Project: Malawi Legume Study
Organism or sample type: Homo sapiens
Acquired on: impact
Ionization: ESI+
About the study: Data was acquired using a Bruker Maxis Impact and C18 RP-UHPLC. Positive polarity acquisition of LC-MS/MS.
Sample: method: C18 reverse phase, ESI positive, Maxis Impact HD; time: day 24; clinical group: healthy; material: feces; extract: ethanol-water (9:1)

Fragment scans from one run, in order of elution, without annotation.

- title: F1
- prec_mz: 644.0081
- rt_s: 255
m/z (Th);intensity
146.0036;28
177.0517;41
220.8685;30
270.0517;32
271.1391;27
506.6167;29
528.3257;32
538.0166;37
540.6190;45
542.0163;27
573.9053;29
602.0273;149
619.9628;27
640.0083;49
640.9232;48
640.9982;107
641.5209;85
644.0092;999

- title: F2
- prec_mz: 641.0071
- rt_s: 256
m/z (Th);intensity
165.0600;207
185.0984;171
258.9839;189
270.9172;183
296.0904;183
329.1116;231
390.1043;231
400.1552;219
416.4869;280
476.7595;213
557.2255;183
593.1047;177
602.0213;676
603.1103;195
603.9744;189
622.0345;207
636.2579;201
641.0156;999

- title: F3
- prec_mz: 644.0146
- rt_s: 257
m/z (Th);intensity
99.9871;63
190.9549;51
228.9207;54
232.1063;65
251.1826;61
372.0923;49
515.8381;61
518.9268;70
547.0047;63
549.5385;61
563.0357;58
569.4007;61
598.3332;56
602.0119;160
603.6714;54
641.0081;320
641.5115;79
644.0073;999

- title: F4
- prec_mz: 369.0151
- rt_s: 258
m/z (Th);intensity
120.9667;409
185.9516;470
210.0330;361
246.1653;373
247.9312;698
249.0686;361
266.1130;397
288.9313;481
319.0007;457
330.1895;421
338.0044;470
338.7055;385
343.9379;421
348.4209;385
348.9984;842
351.9644;397
360.0160;385
369.0151;999

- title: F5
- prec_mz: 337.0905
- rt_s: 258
m/z (Th);intensity
144.9905;303
192.9692;424
194.1235;500
205.0723;378
213.0464;288
231.0957;303
233.1026;333
247.1063;303
255.1282;333
267.1040;515
271.0946;439
274.0213;363
277.1019;333
293.0354;318
296.7629;999
297.8555;303
307.1181;394
331.2197;530

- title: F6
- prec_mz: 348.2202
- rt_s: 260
m/z (Th);intensity
85.0261;122
85.0644;65
97.0710;61
135.1111;54
136.0605;65
144.1008;88
145.1003;54
151.0904;72
180.1024;79
199.9465;63
210.9148;54
235.9648;77
259.1747;59
268.9250;63
276.2008;54
289.1418;74
333.7855;77
348.2222;999

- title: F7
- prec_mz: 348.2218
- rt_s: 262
m/z (Th);intensity
85.0276;205
86.0348;44
103.0402;38
135.1189;93
145.0001;52
145.1002;51
153.1264;38
156.0696;32
166.0348;32
205.1264;51
223.9815;33
234.0497;35
254.9269;35
289.1460;71
298.1434;51
314.2578;42
346.2060;63
348.2208;999

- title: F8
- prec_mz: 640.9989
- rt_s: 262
m/z (Th);intensity
116.0434;237
229.0089;223
274.9843;194
302.1809;367
333.1408;259
334.1753;194
343.9304;194
349.0302;194
463.1241;309
557.3350;251
562.0057;251
566.3145;201
574.9955;244
582.0088;309
596.1996;273
602.0255;453
608.8620;230
641.0029;999

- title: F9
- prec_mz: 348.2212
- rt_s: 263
m/z (Th);intensity
85.0297;226
103.0431;61
130.0940;68
135.1161;42
143.9988;46
145.1035;73
160.1246;64
171.0516;51
187.1145;76
223.1673;44
227.0178;63
237.0627;51
241.1113;57
258.9803;100
266.1063;83
340.8481;49
346.0172;47
348.2202;999

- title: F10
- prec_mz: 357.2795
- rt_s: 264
m/z (Th);intensity
83.0690;47
119.0866;70
121.1018;69
133.1014;113
161.1229;79
173.1328;50
175.1472;54
215.1799;97
229.9659;49
243.2153;90
247.1692;100
248.7757;59
249.1770;70
261.1872;71
275.1993;94
314.1339;50
355.2820;61
357.2806;999

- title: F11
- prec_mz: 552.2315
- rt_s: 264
m/z (Th);intensity
295.1951;92
336.9185;125
344.0976;110
361.3063;89
383.1884;89
394.9981;99
395.1672;144
395.2260;146
413.2363;319
431.2533;102
449.2538;89
493.1904;233
511.2032;343
512.1773;120
529.2172;999
530.2097;311
531.2253;157
547.2311;94

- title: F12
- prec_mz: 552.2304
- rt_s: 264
m/z (Th);intensity
171.1036;125
177.0032;83
341.1815;101
357.6560;86
390.3746;88
395.2256;330
413.2332;236
414.2428;164
431.2423;218
449.2701;101
455.9951;86
493.1876;195
511.2079;332
512.2031;96
529.2137;999
530.2161;501
531.2101;135
547.2111;148

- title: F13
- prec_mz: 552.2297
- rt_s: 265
m/z (Th);intensity
347.0442;57
376.2305;58
395.2213;158
413.2373;368
414.2319;100
431.2473;204
432.2549;109
493.1877;167
494.2068;79
496.0136;60
511.2016;263
513.1755;64
529.1334;58
529.2134;999
530.2331;198
531.2125;61
547.2274;168
548.2120;64

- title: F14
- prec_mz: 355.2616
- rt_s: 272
m/z (Th);intensity
83.0874;115
145.1027;155
149.1305;82
173.1377;92
185.1325;158
187.1482;79
197.1333;79
201.1628;79
203.1852;109
211.1566;92
221.0823;82
245.1512;204
260.8356;92
261.1911;115
285.1822;89
305.1432;89
309.9011;92
355.2643;999

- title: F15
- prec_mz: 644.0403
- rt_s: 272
m/z (Th);intensity
195.0739;262
296.9538;948
314.3577;293
328.0001;303
362.4076;262
364.8622;303
364.9474;262
493.9926;474
525.2970;313
586.6710;303
602.0164;414
603.0242;494
615.5522;272
618.7739;283
625.0222;283
639.9033;313
640.9960;999
641.4861;363

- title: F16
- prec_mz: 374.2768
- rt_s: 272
m/z (Th);intensity
119.0827;66
133.0986;76
157.1027;61
171.1194;82
187.1502;82
213.1647;79
228.1496;73
247.1717;95
254.2030;99
261.1842;83
273.1847;73
297.9893;68
331.2127;55
337.2563;89
348.9972;62
355.2640;999
356.2680;341
374.2754;223

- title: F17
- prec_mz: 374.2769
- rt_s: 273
m/z (Th);intensity
131.0876;70
157.1049;52
159.1240;55
171.1195;98
173.1304;64
213.1647;82
215.1773;63
239.1823;55
245.1548;58
247.1673;88
254.2038;77
261.1861;73
337.2520;74
348.0069;85
349.0032;82
355.2642;999
356.2657;340
374.2793;82

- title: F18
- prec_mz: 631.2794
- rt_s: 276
m/z (Th);intensity
222.0462;54
240.0534;141
254.0696;44
303.1682;58
329.1179;46
347.1302;253
348.1261;63
359.1305;103
365.1382;309
366.1436;57
400.1306;64
401.1371;101
506.1988;83
508.2069;58
509.2130;58
525.2078;56
622.0265;50
631.2805;999

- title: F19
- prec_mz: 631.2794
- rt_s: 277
m/z (Th);intensity
180.1007;83
222.0424;333
236.0585;173
240.0527;164
303.1670;98
329.1116;122
347.1303;658
348.1436;85
359.1143;96
365.0917;85
365.1410;410
400.1236;120
401.1390;201
426.2243;83
452.1879;92
506.1994;199
508.2170;109
631.2845;999

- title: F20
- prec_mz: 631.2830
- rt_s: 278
m/z (Th);intensity
164.0339;95
180.0979;92
204.0341;113
208.0218;95
224.0549;128
241.0401;98
329.1291;98
347.1301;327
359.1427;110
365.1375;500
366.1471;170
377.1422;113
400.1320;122
421.5020;95
452.1871;220
507.1905;143
508.2206;303
631.2779;999

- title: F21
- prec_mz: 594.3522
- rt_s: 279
m/z (Th);intensity
124.0756;90
164.0722;44
180.1023;999
181.1053;93
303.1704;803
304.1747;171
343.1648;214
344.1701;99
468.2482;155
469.2539;55

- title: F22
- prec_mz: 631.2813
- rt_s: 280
m/z (Th);intensity
180.1020;123
204.0369;88
222.0472;90
240.0576;117
303.1713;50
347.1284;343
348.1292;83
349.1407;76
359.1288;83
365.1423;269
366.1451;84
377.1393;93
399.1207;49
401.1364;89
452.1779;70
508.2119;75
509.2110;51
631.2798;999

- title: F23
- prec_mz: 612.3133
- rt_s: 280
m/z (Th);intensity
124.0721;120
180.0981;406
190.0851;231
202.0849;855
207.0272;112
303.1711;384
304.1699;201
313.1516;999
325.1483;346
326.1570;218
365.1384;193
367.1610;122
401.1442;114
413.2306;131
468.2585;114
490.2303;229
553.0316;128
593.3252;122

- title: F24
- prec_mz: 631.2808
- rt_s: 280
m/z (Th);intensity
180.1018;70
218.0479;51
224.0651;54
236.0592;54
240.0526;85
303.1716;124
329.1181;100
347.1297;237
348.1274;104
365.1397;306
366.1431;138
382.1365;43
383.1287;46
399.1326;80
401.1371;89
506.1902;66
508.2126;138
631.2796;999

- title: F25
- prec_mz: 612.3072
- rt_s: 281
m/z (Th);intensity
133.1595;79
146.0575;81
180.1024;450
202.0816;999
227.1625;81
241.0204;79
303.1695;411
304.1709;84
304.9196;84
313.1527;945
314.1583;244
325.1521;633
329.1180;104
347.1276;208
490.2327;176
511.2119;120
593.3395;108
594.3546;99

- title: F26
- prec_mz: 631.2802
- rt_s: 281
m/z (Th);intensity
180.1036;84
240.0538;96
254.0733;55
303.1696;44
304.1785;54
329.1164;78
330.1157;58
341.1152;58
347.1255;270
348.1328;88
365.1347;330
366.1394;57
377.1440;74
400.1245;56
452.2133;50
509.2148;81
516.0049;48
631.2818;999

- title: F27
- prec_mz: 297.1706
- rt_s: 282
m/z (Th);intensity
110.0583;116
120.9861;109
124.0703;243
125.0856;181
126.0902;514
131.0742;442
132.0818;210
140.0043;116
154.0767;525
166.0853;999
167.0934;181
174.1078;127
180.1006;919
180.2108;116
227.9147;98
235.1111;130
271.1493;159
272.1483;163

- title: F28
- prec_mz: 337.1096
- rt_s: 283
m/z (Th);intensity
112.8404;76
138.0905;85
160.0501;60
162.1372;67
180.1020;589
194.8641;65
239.0717;78
240.0552;96
258.0663;125
276.9711;120
303.1590;174
304.1750;107
316.1461;348
325.1449;78
325.6534;76
326.1250;65
331.2217;69
337.1048;999

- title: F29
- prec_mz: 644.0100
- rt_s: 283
m/z (Th);intensity
121.0989;46
145.0789;42
201.0011;42
214.9234;49
225.1044;46
228.9800;54
298.1324;52
302.2397;51
347.1361;54
349.0057;52
407.0485;57
439.2270;74
594.9523;56
602.0151;54
602.0385;64
614.3272;61
641.0085;181
644.0081;999

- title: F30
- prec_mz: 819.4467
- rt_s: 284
m/z (Th);intensity
133.1004;62
185.0423;40
269.0640;98
299.0716;46
357.2771;56
361.0735;247
379.0823;52
470.2871;54
501.9283;40
503.9451;39
534.2751;42
543.6617;55
564.2648;42
622.0131;43
679.3885;39
776.9798;42
817.4326;72
819.4481;999

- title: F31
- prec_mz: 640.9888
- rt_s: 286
m/z (Th);intensity
179.1064;618
193.0511;444
203.0630;396
211.0485;444
247.0108;507
290.0048;381
350.9334;412
401.7398;475
555.2108;555
556.1206;444
562.7541;460
601.9617;539
602.0395;999
602.9424;697
605.2110;412
619.9755;475
622.0873;428
639.2896;539

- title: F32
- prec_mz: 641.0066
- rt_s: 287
m/z (Th);intensity
182.0786;207
228.1065;274
274.9721;244
282.8427;215
294.2425;252
363.1252;229
429.2144;222
439.8045;244
440.0093;229
479.8097;237
542.4290;207
557.2733;207
570.8142;207
576.3430;252
582.0057;229
602.0166;999
639.3102;229
641.0124;703

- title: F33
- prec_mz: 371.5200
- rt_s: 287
m/z (Th);intensity
202.9761;487
247.9373;999
254.9309;877
265.9461;585
286.0055;524
297.9977;524
317.9965;463
340.0106;840
340.2151;463
341.0233;475
343.7083;439
349.0083;877
350.0107;524
351.9589;548
353.9737;560
357.6762;573
358.0118;500
369.0088;609

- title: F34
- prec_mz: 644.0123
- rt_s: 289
m/z (Th);intensity
144.9946;33
168.9759;32
172.9435;34
213.9650;35
269.1372;33
272.9458;33
301.1537;34
414.3048;46
420.7222;32
450.0918;34
488.1752;37
498.7360;33
519.0850;37
521.5998;58
573.1950;40
602.0219;45
641.0070;184
644.0117;999

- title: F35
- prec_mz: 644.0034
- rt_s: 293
m/z (Th);intensity
95.0874;47
131.0317;45
158.0911;55
204.9786;60
239.0957;48
400.4797;47
431.1819;52
466.9666;48
498.9386;48
521.9925;47
566.2264;58
568.0540;52
585.9738;65
625.1849;47
641.0067;106
641.4952;108
642.0023;55
644.0096;999

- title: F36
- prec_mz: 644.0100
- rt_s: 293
m/z (Th);intensity
188.9167;22
239.0462;24
311.9449;24
334.0913;23
390.8517;21
415.2666;29
523.2319;24
533.0383;35
548.1218;24
602.0228;24
603.0286;30
613.6626;21
621.0280;23
626.6249;22
627.4178;29
641.0008;165
641.5103;94
644.0085;999

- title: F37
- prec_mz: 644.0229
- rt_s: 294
m/z (Th);intensity
117.0846;67
142.9392;57
161.9382;94
180.8734;82
225.1093;59
302.9562;67
306.8893;65
337.1068;96
341.9626;61
476.4684;59
501.2222;80
533.4045;65
597.9615;59
602.0205;165
603.1613;63
603.2242;59
622.0131;67
644.0145;999

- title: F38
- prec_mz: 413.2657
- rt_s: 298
m/z (Th);intensity
85.0200;76
132.0535;69
145.0497;73
159.0126;86
167.1071;76
169.0223;96
206.9332;83
217.0561;86
242.0967;83
251.2016;79
272.2414;159
297.0671;122
355.2112;89
381.0224;89
392.8542;79
400.4899;99
402.0299;76
413.2652;999

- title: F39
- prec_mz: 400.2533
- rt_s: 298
m/z (Th);intensity
85.0311;196
110.9940;102
115.9533;196
133.9689;261
147.0436;98
149.0610;112
207.0127;102
227.9190;115
229.9193;88
316.9830;88
326.9722;112
335.9942;112
366.9985;332
376.9635;115
377.0021;332
377.4202;98
390.0206;91
400.2530;999

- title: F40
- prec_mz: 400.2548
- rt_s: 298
m/z (Th);intensity
81.0326;110
85.0295;332
95.0841;113
99.0243;150
133.9710;253
159.9493;157
295.1596;123
301.1229;103
327.9879;103
333.7611;113
353.9728;113
356.9976;175
367.0015;127
376.0106;140
378.0038;161
378.0439;140
387.0079;113
400.2494;999

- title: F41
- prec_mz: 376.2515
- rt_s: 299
m/z (Th);intensity
85.0276;64
97.9757;67
115.9495;49
137.0598;54
144.1030;49
181.0047;58
182.9758;82
206.8940;60
216.1871;114
234.9340;82
299.9676;75
314.2094;60
327.8353;62
339.2657;60
344.8431;60
349.8650;56
355.0135;52
376.2544;999

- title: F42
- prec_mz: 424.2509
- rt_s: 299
m/z (Th);intensity
99.9834;69
135.1216;74
136.0004;72
144.0981;67
149.0641;77
175.9432;95
180.9852;74
254.1428;85
255.1164;69
269.1714;77
331.2188;92
359.6807;72
360.0403;79
398.9663;90
400.4836;213
400.9803;87
403.3021;74
424.2502;999

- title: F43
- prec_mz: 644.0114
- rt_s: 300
m/z (Th);intensity
122.9931;45
276.1800;44
310.9305;38
319.0071;58
350.9428;39
374.1100;39
395.3839;45
457.0129;39
540.0157;43
546.1537;44
582.0078;44
584.0433;40
602.0197;188
602.9410;39
640.9926;338
641.5041;66
642.0098;45
644.0161;999

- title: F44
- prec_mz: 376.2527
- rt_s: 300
m/z (Th);intensity
129.0804;85
163.0226;95
163.1477;153
173.1338;126
197.0841;153
233.2281;89
240.9742;99
249.1077;109
269.2298;123
291.8693;85
304.9380;92
313.2099;92
331.2149;92
332.0579;95
337.2003;95
345.1913;92
357.2813;160
376.2514;999

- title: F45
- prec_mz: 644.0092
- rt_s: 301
m/z (Th);intensity
199.1430;78
221.8974;70
315.7862;75
319.0901;81
329.0009;83
331.2052;73
358.0909;83
362.0148;88
541.0023;91
545.0021;83
602.0276;274
606.5613;86
624.1036;98
640.9959;194
641.5101;93
642.0187;108
642.3478;81
644.0096;999

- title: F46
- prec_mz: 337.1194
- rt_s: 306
m/z (Th);intensity
110.0471;474
117.9991;610
134.0299;457
143.9935;508
157.0955;423
204.8949;474
212.9885;576
216.0148;407
253.9987;407
267.0807;711
269.7941;457
297.9528;441
299.0142;508
302.0824;474
303.0966;423
315.9303;576
316.1465;999
330.1400;441

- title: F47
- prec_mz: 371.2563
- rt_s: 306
m/z (Th);intensity
133.0891;367
229.9198;304
245.9442;578
247.9313;999
250.9732;351
285.9420;390
286.9880;304
313.9406;375
338.0030;804
338.7188;336
339.0011;562
339.2526;320
349.0014;601
351.0204;336
358.0075;445
360.0234;304
369.2841;406
371.2618;312

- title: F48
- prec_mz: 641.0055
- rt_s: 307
m/z (Th);intensity
145.0159;319
196.0571;402
228.9195;333
235.2115;333
249.0084;347
268.9599;472
320.0003;333
453.0437;416
457.2675;333
457.9886;361
487.2918;347
579.2106;430
579.4663;416
579.7021;375
602.0147;930
610.3621;333
621.3823;472
641.0097;999

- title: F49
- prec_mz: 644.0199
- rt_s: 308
m/z (Th);intensity
95.0849;307
227.1478;307
246.1553;318
259.1194;363
274.9377;284
420.8893;273
425.2568;273
453.9872;273
516.6523;363
525.7808;307
570.9207;295
578.2933;375
579.4850;284
602.0190;829
602.9932;375
622.0228;307
641.2818;318
641.5018;999

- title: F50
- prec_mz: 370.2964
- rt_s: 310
m/z (Th);intensity
85.0244;256
132.0144;192
227.9292;244
230.8318;192
247.9319;296
288.9954;176
289.8654;180
302.8924;152
307.9946;196
338.0025;164
338.7614;164
338.9937;236
348.9911;200
350.0114;244
358.0120;168
360.0123;292
368.2275;188
370.2999;999

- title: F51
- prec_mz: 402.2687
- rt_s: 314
m/z (Th);intensity
79.0534;88
95.0913;75
133.1000;80
199.1508;107
292.9456;80
309.3139;77
332.9360;83
343.1931;104
346.9969;96
356.9974;96
366.9311;102
368.9982;125
376.9771;104
377.0337;176
379.1061;125
379.9925;83
400.2543;168
402.2680;999

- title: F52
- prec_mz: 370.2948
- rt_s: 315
m/z (Th);intensity
85.0274;502
120.9750;69
191.1786;73
197.0121;69
209.2023;66
212.2118;71
238.9346;66
254.9222;66
268.2609;106
306.9836;66
329.0039;91
334.8884;62
337.7307;73
338.0172;87
348.7432;81
355.1458;96
368.1878;69
370.2991;999

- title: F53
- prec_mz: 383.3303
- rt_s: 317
m/z (Th);intensity
135.1161;124
139.0228;104
141.1242;131
145.1013;144
163.1472;186
177.1623;209
183.1137;104
190.0357;137
201.1632;144
213.1655;137
360.0283;118
365.3218;147
365.3476;108
371.8405;104
378.0202;104
381.1291;121
381.2493;121
383.3267;999

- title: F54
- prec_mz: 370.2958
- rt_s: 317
m/z (Th);intensity
85.0276;577
86.0298;118
132.0116;112
133.1004;93
136.1250;88
144.1019;112
203.0717;88
247.9351;85
267.9762;107
297.9926;152
298.9823;83
337.9660;85
341.0732;91
347.3867;99
349.0084;297
355.2625;227
360.0016;214
370.2970;999

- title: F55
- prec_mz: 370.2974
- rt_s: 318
m/z (Th);intensity
85.0277;224
246.9194;67
247.9305;35
252.9316;34
268.2659;57
272.8495;35
276.9822;35
277.1345;34
280.9478;41
332.8522;34
338.9967;36
348.7294;37
349.0040;153
350.0076;65
358.0083;99
360.0117;99
368.2862;60
370.2967;999

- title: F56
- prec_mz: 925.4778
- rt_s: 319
m/z (Th);intensity
272.0592;57
316.8998;63
341.9439;67
417.1506;61
467.1584;61
492.2997;57
500.3177;65
504.4403;61
516.1602;57
528.1976;57
535.5589;67
568.7161;57
767.6964;101
797.7721;59
815.2745;63
922.0120;556
923.0179;63
925.4827;999

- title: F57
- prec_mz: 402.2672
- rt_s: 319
m/z (Th);intensity
81.0701;72
85.0269;135
115.9594;114
120.0877;97
123.0854;97
133.9716;135
199.1551;137
201.1519;126
262.1427;126
335.1637;72
365.3177;99
366.9961;99
377.0014;105
381.3675;80
384.2824;72
384.3413;89
389.0023;82
402.2661;999

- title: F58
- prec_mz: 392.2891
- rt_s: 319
m/z (Th);intensity
85.0281;999
93.0716;171
94.0735;146
144.0995;196
157.0069;171
161.0607;136
191.1734;136
203.1800;151
216.0315;166
242.0907;166
247.9365;281
248.9212;201
278.7381;136
282.0710;166
283.0558;176
333.1975;226
349.9783;131
358.0025;136

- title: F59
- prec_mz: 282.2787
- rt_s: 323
m/z (Th);intensity
85.0640;47
86.1029;70
88.0366;50
97.0660;132
98.1002;50
107.0859;72
111.1159;55
121.1131;55
134.0327;100
140.9944;97
197.9870;87
209.1111;52
214.8738;47
219.0689;55
222.0435;65
261.1021;67
265.2573;42
282.2806;999

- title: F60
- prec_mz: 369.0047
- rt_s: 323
m/z (Th);intensity
81.0680;201
85.0289;999
122.0721;263
122.9384;240
175.1507;287
245.9304;302
247.9301;403
269.9390;380
277.0925;225
290.9342;256
297.9957;318
310.2339;201
327.2082;240
338.7077;217
350.2008;279
352.9394;240
353.9527;248
358.0143;232

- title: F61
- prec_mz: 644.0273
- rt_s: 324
m/z (Th);intensity
106.0488;596
130.0821;508
134.9224;421
136.8846;421
328.2589;491
361.0111;473
380.0760;421
399.2798;421
456.1752;456
465.6827;456
507.2498;421
577.9994;543
602.0296;999
610.5239;526
611.5315;473
616.5829;596
639.6677;438
641.0123;824

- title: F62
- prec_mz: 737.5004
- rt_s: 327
m/z (Th);intensity
167.9971;79
178.9867;79
232.9461;89
281.1882;60
299.2568;74
305.0494;62
313.2800;79
340.3053;65
386.0067;101
425.9085;82
476.1396;65
484.2467;98
499.0024;86
555.1810;67
624.2569;62
644.0125;82
650.9569;67
737.5064;999

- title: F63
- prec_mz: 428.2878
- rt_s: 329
m/z (Th);intensity
81.0699;83
135.1140;61
171.0956;93
189.1636;96
203.1825;103
208.1418;81
219.1783;69
291.3311;69
292.9533;66
333.0477;64
359.2051;66
385.0078;103
402.4949;86
403.4561;71
426.2228;71
426.2730;555
426.3192;88
428.2822;999

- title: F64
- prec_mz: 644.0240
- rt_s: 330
m/z (Th);intensity
140.0699;865
188.0927;792
189.0991;731
220.0005;426
304.1397;378
314.2830;390
337.2680;963
338.2791;706
353.0238;390
369.3524;646
473.2065;426
556.2902;682
602.0460;390
623.3317;439
640.3409;999
641.0101;914
641.3467;633
641.3835;670

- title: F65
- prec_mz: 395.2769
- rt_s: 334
m/z (Th);intensity
85.0255;222
95.0816;75
119.0840;50
133.9733;50
138.1057;63
185.0246;44
206.0455;65
228.9028;65
306.2742;50
313.2038;50
315.7140;65
327.0075;48
335.2276;71
354.2107;61
377.0414;77
378.3236;46
393.2110;91
395.2794;999

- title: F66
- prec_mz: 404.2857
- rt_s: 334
m/z (Th);intensity
85.0294;85
103.0336;85
129.0799;78
199.1519;81
281.1128;75
297.9852;72
315.0746;97
322.0617;75
327.2770;91
339.2415;69
343.1490;69
363.9780;78
368.0017;91
378.9996;85
380.2126;85
382.1035;91
402.2639;136
404.2861;999

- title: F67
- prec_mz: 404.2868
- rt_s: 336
m/z (Th);intensity
85.0275;250
103.0422;78
125.1349;87
157.0536;57
162.1080;70
172.9520;70
180.1713;81
258.9931;50
291.0206;54
328.8676;83
339.2129;57
362.0549;59
362.8669;87
385.7587;61
400.0177;70
401.2986;57
402.2631;290
404.2831;999

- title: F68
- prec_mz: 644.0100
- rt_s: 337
m/z (Th);intensity
99.1208;128
136.9261;131
172.9423;265
190.9524;154
206.9967;134
213.9716;177
263.1066;105
317.0631;216
539.2756;298
540.2922;115
557.2838;308
558.2851;187
598.3140;111
602.0099;105
621.3279;164
640.3429;138
641.5042;105
644.0137;999

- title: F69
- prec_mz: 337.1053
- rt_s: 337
m/z (Th);intensity
130.1100;77
143.0862;65
148.9002;54
160.0907;70
161.1264;49
188.0930;85
201.0439;59
208.9968;65
215.9936;70
262.0111;114
275.9938;57
286.0944;77
306.1832;67
308.9827;54
312.6703;75
324.7126;75
335.2031;57
337.1078;999

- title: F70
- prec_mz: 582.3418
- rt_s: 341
m/z (Th);intensity
162.0560;398
163.1528;105
164.9254;197
208.0575;108
234.1304;132
266.2073;105
311.1913;126
313.2755;150
329.2047;176
405.2324;105
415.2501;102
528.3081;123
538.2481;165
546.3239;999
547.3188;182
548.3268;168
564.3210;272
578.9969;132

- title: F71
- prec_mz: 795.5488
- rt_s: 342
m/z (Th);intensity
303.3120;35
323.2362;41
337.0507;41
347.2127;46
370.7822;39
435.1856;36
438.8381;36
448.1749;54
522.2701;36
523.2545;35
538.5169;41
542.2206;38
557.9543;45
626.5619;38
760.1451;36
780.3030;35
792.5570;36
795.5396;999

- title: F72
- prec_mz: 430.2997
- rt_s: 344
m/z (Th);intensity
85.0290;278
101.0430;127
144.0995;137
145.1059;93
157.0487;79
208.9599;86
227.1855;106
262.9371;113
278.2515;110
283.8162;103
326.3255;124
344.1841;89
358.0782;79
391.0045;86
395.0517;89
412.3419;110
428.2840;275
430.2964;999

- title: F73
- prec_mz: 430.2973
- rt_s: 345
m/z (Th);intensity
84.9504;55
85.0292;107
101.0408;57
131.9638;50
136.0704;67
172.1059;50
209.1106;53
228.1573;55
287.7107;74
350.8806;59
367.2643;65
371.3597;53
380.2582;50
411.3237;55
412.3165;97
412.3575;50
428.2914;242
430.3018;999

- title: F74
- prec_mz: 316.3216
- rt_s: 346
m/z (Th);intensity
109.0984;87
110.1064;92
139.0170;84
149.0599;396
163.1096;78
189.1671;61
218.9303;64
268.2796;112
268.3065;81
271.1241;81
280.3061;112
296.2917;193
297.2958;92
298.3072;460
299.3190;262
300.3223;87
314.7549;81
316.3248;999
